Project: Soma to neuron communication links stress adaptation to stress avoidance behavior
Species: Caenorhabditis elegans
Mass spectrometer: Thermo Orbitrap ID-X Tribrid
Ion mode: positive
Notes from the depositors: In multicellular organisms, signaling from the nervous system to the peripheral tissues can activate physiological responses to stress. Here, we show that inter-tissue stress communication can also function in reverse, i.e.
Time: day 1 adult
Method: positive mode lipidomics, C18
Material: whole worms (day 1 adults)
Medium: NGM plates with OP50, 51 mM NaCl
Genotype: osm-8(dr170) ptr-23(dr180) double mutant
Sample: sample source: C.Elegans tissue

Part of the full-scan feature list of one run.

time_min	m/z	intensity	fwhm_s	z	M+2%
1.43	490.243	2.1e5	9	-	-
1.43	359.179	2.0e5	17	-	-
1.43	426.321	1.5e5	37	-	-
1.43	266.211	1.5e5	12	-	-
1.43	518.275	1.5e5	11	-	-
1.43	354.300	1.4e5	44	-	-
1.46	307.263	4.4e5	21	1	-
1.46	368.316	2.5e5	17	-	-
1.46	466.292	2.2e5	11	-	-
1.49	503.324	1.6e6	9	1	32
1.49	388.241	1.2e6	11	1	-
1.49	1051.715	1.1e6	12	1	21
1.49	625.442	8.1e5	6	1	-
1.49	336.202	4.3e5	342	-	-
1.49	325.274	3.4e5	53	1	-
1.49	311.258	2.8e5	29	-	-
1.49	674.365	2.5e5	18	-	-
1.51	567.364	9.5e5	9	1	-
1.51	516.308	7.0e5	11	1	-
1.51	584.306	5.1e5	9	1	-
1.51	561.230	4.0e5	11	1	-
1.51	297.242	3.8e5	99	-	-
1.51	351.243	2.8e5	23	3	-
1.51	564.338	2.8e5	15	-	-
1.51	414.321	1.7e5	24	-	-
1.51	474.306	1.6e5	43	-	-
1.51	597.301	1.6e5	9	-	-
1.51	362.254	1.5e5	122	-	-
1.51	714.397	1.4e5	30	-	-
1.54	309.242	4.1e5	40	1	-
1.54	496.303	2.3e5	8	-	-
1.54	413.196	1.7e5	27	-	-
1.56	613.406	3.0e5	8	-	-
1.56	576.369	2.6e5	21	2	-
1.56	506.257	2.5e5	15	-	-
1.56	253.216	2.5e5	56	-	-
1.56	478.301	2.0e5	70	-	-
1.56	534.288	2.0e5	15	-	-
1.56	650.365	1.9e5	23	-	-
1.56	441.279	1.5e5	8	-	-
